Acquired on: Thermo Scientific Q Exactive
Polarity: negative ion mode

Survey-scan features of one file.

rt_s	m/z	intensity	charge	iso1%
176	580.362	1.5e6	1	33
176	524.278	1.5e6	1	31
176	626.346	1.2e6	1	36
176	599.320	1.0e6	1	34
176	530.301	1.0e7	1	27
176	602.346	5.0e6	1	32
176	556.318	1.9e6	1	32
176	602.303	1.8e6	1	35
176	75.008	1.7e6	-	-
177	195.976	1.4e6	-	-
177	142.973	1.4e6	-	-
177	72.943	1.4e6	-	-
177	73.029	1.7e6	1	5
177	70.946	1.7e6	-	-
177	140.976	1.4e6	-	-
177	193.979	1.1e6	-	-
178	197.808	2.2e6	-	-
178	195.811	1.6e6	-	-
178	160.842	1.2e6	-	-
178	162.839	1.1e6	-	-
178	199.805	1.0e6	-	-
188	406.167	2.1e7	1	27
190	98.967	3.3e6	-	-
190	162.839	1.6e6	1	4
190	160.842	1.6e6	-	-
191	197.808	3.6e6	1	2
191	195.811	2.7e6	1	2
192	96.970	8.6e6	-	-
192	141.017	5.1e6	1	5
192	119.035	5.0e6	1	5
194	85.999	1.5e6	-	-
194	208.934	1.1e6	-	-
196	92.928	3.0e6	-	-
198	94.925	2.1e6	-	-
199	160.842	1.9e6	-	-
199	162.839	1.8e6	-	-
209	195.976	9.7e5	-	-
214	134.895	3.3e6	-	-
214	136.892	1.1e6	-	-
215	80.917	2.3e6	-	-
215	78.919	2.0e6	-	-
217	94.981	3.2e6	-	-
222	248.997	2.2e6	1	11
222	106.041	2.1e6	1	6
222	83.025	1.1e6	1	4
225	89.024	2.1e6	1	4
226	189.004	3.2e6	-	-
226	126.905	1.5e6	-	-
226	117.019	1.1e6	-	-
226	158.061	2.0e7	1	11
228	144.045	2.2e6	1	10
229	101.024	1.1e6	1	5
230	161.108	1.2e6	-	-
232	512.268	1.4e6	1	29
232	202.091	1.2e6	1	10
235	135.045	9.6e5	-	-
237	148.040	1.0e6	1	9
239	87.009	2.9e6	-	-
242	241.073	1.5e6	1	12
243	115.076	1.8e6	1	7
244	514.284	2.0e6	1	29
244	195.976	2.0e6	-	-
244	140.976	1.8e6	-	-
244	142.973	1.7e6	-	-
244	197.973	9.5e5	-	-
245	193.979	1.5e6	-	-
246	72.943	2.2e6	-	-
246	95.025	1.8e6	1	5
247	70.946	2.9e6	-	-
247	254.981	1.1e6	1	8
250	406.167	1.8e8	1	29
250	442.143	3.7e6	1	26
250	849.318	1.8e6	1	61
250	378.133	1.3e6	1	23
251	146.025	1.2e6	1	10
251	106.041	1.8e6	-	-
253	98.967	2.6e6	-	-
253	478.120	1.1e6	-	-
254	96.970	6.7e6	-	-
254	85.999	1.0e6	-	-
254	70.946	2.6e6	-	-
259	72.943	2.2e6	-	-
260	70.946	3.1e6	-	-
261	531.123	1.1e6	-	-
261	533.120	1.1e6	-	-
268	106.041	1.6e6	-	-
364	106.041	1.0e6	-	-
383	168.067	2.5e6	-	-
407	106.041	1.2e6	-	-
415	106.041	1.4e6	-	-
418	160.842	1.8e6	-	-
419	514.284	6.3e6	1	28
419	500.278	1.0e6	1	26
420	558.333	3.8e6	1	27
420	578.302	4.7e6	1	31
420	619.289	1.9e6	1	35
420	556.318	1.4e6	1	33
420	192.067	1.2e6	1	11
420	530.301	7.9e6	1	28
420	554.302	2.7e6	1	31
420	602.302	1.1e6	1	36
421	160.842	7.6e6	-	-
421	162.839	7.3e6	-	-
421	164.836	2.4e6	-	-
421	197.808	1.2e6	-	-
421	195.811	1.0e6	-	-
422	162.839	1.2e6	-	-
423	530.279	1.5e6	1	31
425	489.491	1.4e6	-	-
426	160.842	1.2e6	-	-
428	331.480	1.9e6	-	-
429	499.656	1.2e6	-	-
429	123.949	4.3e6	-	-
429	248.979	4.1e6	-	-
429	409.986	2.9e6	-	-
429	500.322	9.9e5	-	-
430	197.973	7.8e6	-	-
430	144.970	6.1e6	-	-
430	125.946	4.2e6	-	-
430	302.981	9.8e5	-	-
430	127.943	1.5e6	-	-
430	384.483	1.2e6	-	-
430	408.987	1.6e6	-	-
431	303.980	3.6e6	-	-
431	330.481	3.1e6	-	-
431	246.982	2.4e6	-	-
431	353.987	1.4e6	-	-
431	490.489	1.4e6	-	-
431	436.488	1.3e6	-	-
431	354.986	3.7e6	-	-
431	460.992	2.1e6	-	-
431	299.985	2.0e6	-	-
431	108.920	2.4e6	-	-
431	327.486	1.7e6	-	-
432	70.946	1.9e7	-	-
432	140.976	1.9e7	-	-
432	142.973	1.9e7	-	-
432	72.943	1.6e7	-	-
432	195.976	1.6e7	-	-
432	193.979	1.2e7	-	-
432	87.973	1.2e7	-	-
432	74.940	3.3e6	-	-
432	106.923	2.5e6	-	-
432	382.486	1.7e6	-	-
432	91.967	1.4e6	-	-
433	328.484	3.2e6	-	-
433	411.983	1.5e6	-	-
433	89.970	8.1e6	-	-
433	329.483	3.8e6	-	-
433	381.487	1.2e6	-	-
434	199.970	1.8e6	-	-
434	301.983	4.7e6	-	-
434	355.984	3.4e6	-	-
434	357.981	2.0e6	-	-
434	461.991	1.5e6	-	-
434	488.492	1.1e6	-	-
434	491.488	1.0e6	-	-
434	838.005	9.6e5	-	-
434	407.989	2.1e6	-	-
434	383.484	1.8e6	-	-
434	358.980	1.5e6	-	-
434	498.990	1.3e6	-	-
434	435.489	1.3e6	-	-
434	498.325	1.2e6	-	-
434	437.486	1.2e6	-	-
434	462.989	3.6e6	1	47
434	250.976	2.7e6	-	-
434	517.989	1.3e6	1	31
435	356.983	3.9e6	-	-
435	305.977	1.5e6	-	-
435	410.984	1.3e6	-	-
435	515.992	1.6e6	-	-
435	497.659	1.0e6	-	-
440	101.024	2.3e6	1	5
442	92.928	3.1e6	-	-
442	94.925	2.2e6	-	-
444	73.029	1.6e6	1	4
444	190.037	1.0e6	1	8
445	302.066	6.8e6	1	10
445	279.039	9.6e6	1	10
445	243.062	2.4e6	1	10
446	182.930	2.7e6	1	13
446	213.017	4.6e6	1	7
446	136.891	1.0e6	-	-
446	122.976	1.0e6	-	-
447	96.970	4.6e6	1	1
447	226.996	4.3e6	1	8
447	142.998	1.2e6	1	8
447	208.986	9.7e5	1	7
447	134.895	2.8e6	-	-
448	209.949	6.9e6	1	12
448	306.058	2.9e6	1	11
448	144.012	2.4e6	1	5
448	813.341	1.2e6	-	-
449	100.023	2.8e6	1	4
449	197.808	7.8e6	1	2
449	160.842	6.6e6	1	2
449	195.811	6.5e6	1	2
449	164.836	2.1e6	1	4
450	326.110	3.4e6	1	14
450	329.085	1.6e6	-	-
451	132.012	1.5e6	1	4
452	106.041	9.9e5	-	-
465	89.024	9.4e6	-	-
465	157.036	2.7e6	-	-
468	189.040	1.4e6	-	-
469	103.040	6.8e6	-	-
475	197.808	4.3e6	-	-
475	160.842	3.7e6	-	-
475	162.839	3.5e6	-	-
475	195.811	3.4e6	-	-
475	209.949	2.3e6	-	-
475	199.805	2.0e6	-	-
475	164.836	1.1e6	-	-
494	218.103	1.2e7	1	10
494	281.099	2.7e6	-	-
519	203.082	7.6e6	-	-
520	147.045	1.1e6	-	-
522	582.199	1.7e6	1	36
523	164.072	4.5e7	1	10
523	147.045	1.2e6	-	-
524	75.008	1.1e6	-	-
526	141.017	2.1e7	-	-
534	106.041	1.1e6	1	7
534	128.035	1.5e7	1	5
534	337.044	8.3e6	1	11
534	360.071	2.2e6	1	11
535	237.091	4.5e6	1	9
535	121.029	2.4e6	-	-
535	187.072	2.6e6	1	7
539	134.895	1.6e6	-	-
541	130.135	9.9e5	-	-
544	119.017	1.3e6	-	-
547	130.136	9.6e5	-	-
548	130.041	1.1e6	-	-
550	212.090	1.8e6	-	-
550	119.017	1.3e6	-	-
551	112.986	1.4e6	1	3
551	130.087	1.6e8	1	7
554	106.041	1.2e6	1	6
556	130.135	1.3e6	1	7
559	130.135	1.2e6	-	-
561	130.135	1.1e6	-	-
563	130.040	1.0e6	1	7
567	130.039	9.7e5	-	-
578	130.135	1.0e6	1	6
579	130.136	9.8e5	1	7
579	130.039	1.0e6	1	7
580	130.134	1.1e6	-	-
582	130.039	1.1e6	1	7
584	130.135	1.1e6	1	6
588	105.989	4.9e6	-	-
590	146.966	5.8e6	-	-
598	128.035	3.0e6	1	6
599	148.044	6.9e6	-	-
616	176.093	7.2e6	1	8
617	156.991	1.0e6	1	5
620	142.020	9.6e5	-	-
620	201.025	3.7e6	-	-
621	217.003	1.4e6	-	-
626	128.035	2.9e6	1	6
627	360.071	1.5e6	1	11
627	337.044	6.1e6	1	10
628	237.091	5.2e6	1	8
629	187.072	3.2e6	1	8
629	99.006	1.2e6	1	3
629	306.048	1.1e6	-	-
630	216.099	1.4e6	1	9
631	305.045	1.1e7	-	-
638	165.019	2.6e6	1	9
639	106.041	1.3e6	-	-
639	304.061	1.4e6	-	-
640	265.083	2.4e6	1	14
640	159.030	1.7e6	-	-
640	115.040	1.0e6	-	-
640	181.070	1.4e6	-	-
641	180.066	1.4e7	-	-
641	271.004	2.7e6	-	-
642	125.007	2.3e6	-	-
642	124.007	3.0e8	1	2
642	249.022	1.8e7	1	4
642	499.051	1.8e6	-	-
642	206.010	1.3e6	-	-
642	125.004	1.1e6	-	-
643	79.957	3.7e6	-	-
643	362.102	1.0e6	1	15
644	124.052	2.4e6	-	-
644	106.041	2.1e6	-	-
644	119.017	1.1e6	-	-
644	123.963	2.6e6	-	-
645	224.023	1.8e6	1	7
648	119.976	2.8e6	-	-
653	184.025	9.6e5	1	9
654	119.017	1.4e6	-	-
657	119.017	1.4e6	1	5
659	146.966	3.8e6	-	-
660	116.072	9.3e7	1	6
661	145.014	1.3e7	-	-
661	101.024	2.6e6	1	6
664	119.017	1.4e6	-	-
666	245.043	9.4e6	1	7
669	99.006	1.0e6	-	-
673	182.009	2.3e6	-	-
674	94.030	1.3e6	1	7
674	138.020	1.7e6	1	7
679	115.004	8.1e6	1	5
689	119.017	1.2e6	-	-
697	215.033	1.8e7	1	7
699	195.051	6.6e6	1	7
700	85.029	1.0e6	-	-
701	149.045	1.4e6	-	-
702	179.056	7.9e7	1	7
702	89.024	1.4e7	1	4
702	161.045	7.5e6	-	-
702	239.077	5.2e7	1	9
702	359.119	1.2e7	1	14
702	113.024	9.5e6	-	-
702	71.013	6.9e6	-	-
702	101.024	5.3e6	-	-
702	143.035	4.5e6	-	-
702	242.051	1.9e7	-	-
702	119.035	1.4e7	1	5
702	87.009	1.6e6	-	-
702	106.041	1.7e6	-	-
703	243.055	1.4e6	-	-
705	367.105	1.0e6	1	15
705	131.035	2.2e6	1	7
711	119.017	1.0e6	-	-
713	251.070	3.0e6	1	8
714	117.019	6.9e6	1	5
716	85.999	2.6e6	-	-
719	188.056	6.8e6	1	8
734	147.030	1.7e6	1	6
737	146.966	4.1e6	-	-
746	94.030	2.1e6	-	-
747	182.009	4.0e6	1	8
747	138.020	2.4e6	1	7
758	152.002	1.7e6	-	-
760	99.006	1.1e6	-	-
767	320.092	2.1e6	1	12
769	136.892	9.5e5	-	-
769	134.047	7.3e6	1	5
771	134.895	3.1e6	-	-
772	108.013	9.8e5	1	2
774	193.035	1.8e6	-	-
775	164.039	1.5e6	-	-
776	118.051	2.3e7	1	5
776	88.040	1.3e6	-	-
778	133.014	5.3e7	1	5
778	115.004	3.4e6	1	5
784	146.046	7.6e7	1	6
784	288.120	1.2e7	1	12
784	102.056	7.2e6	1	5
784	128.035	6.4e6	1	6
784	304.061	2.4e6	1	9
784	168.028	1.1e6	1	6
784	403.555	1.1e6	2	27
785	306.076	6.0e7	1	11
785	328.058	1.3e6	1	11
787	173.056	1.4e6	1	7
789	219.562	1.1e6	2	16
792	98.025	1.0e6	-	-
794	606.074	7.5e6	1	19
794	160.061	2.8e6	1	6
794	302.533	2.5e6	1	6
794	166.014	1.2e6	1	8
795	145.062	1.2e8	1	6
795	127.051	6.0e6	1	6
795	227.065	1.1e6	1	7
795	404.044	1.1e6	1	11
795	243.029	1.1e6	-	-
797	96.960	7.6e7	1	0
797	74.024	1.2e7	1	2
797	194.927	2.1e6	-	-
797	145.118	1.0e6	1	6
799	321.087	6.5e6	1	9
799	173.009	3.6e6	1	6
799	75.008	1.2e6	-	-
800	304.115	2.8e6	1	13
804	104.035	1.6e7	1	3
804	565.047	8.8e6	1	17
804	132.030	5.3e6	1	5
806	346.056	3.0e6	1	10
806	354.061	2.4e6	1	10
809	171.006	4.4e6	1	4
809	110.985	1.9e6	-	-
811	214.048	1.9e7	1	6
811	323.028	2.1e6	1	11
811	338.066	1.8e6	1	11
811	300.049	9.6e5	1	10
813	316.116	1.0e7	1	10
813	242.080	2.4e6	1	7
813	318.096	1.2e6	1	9
814	662.102	6.6e6	1	23
814	174.088	2.9e6	1	6
814	579.027	2.7e6	1	15
814	131.083	2.1e6	1	5
814	166.975	1.3e6	1	3
816	337.082	2.7e6	1	10
819	426.022	5.3e6	1	11
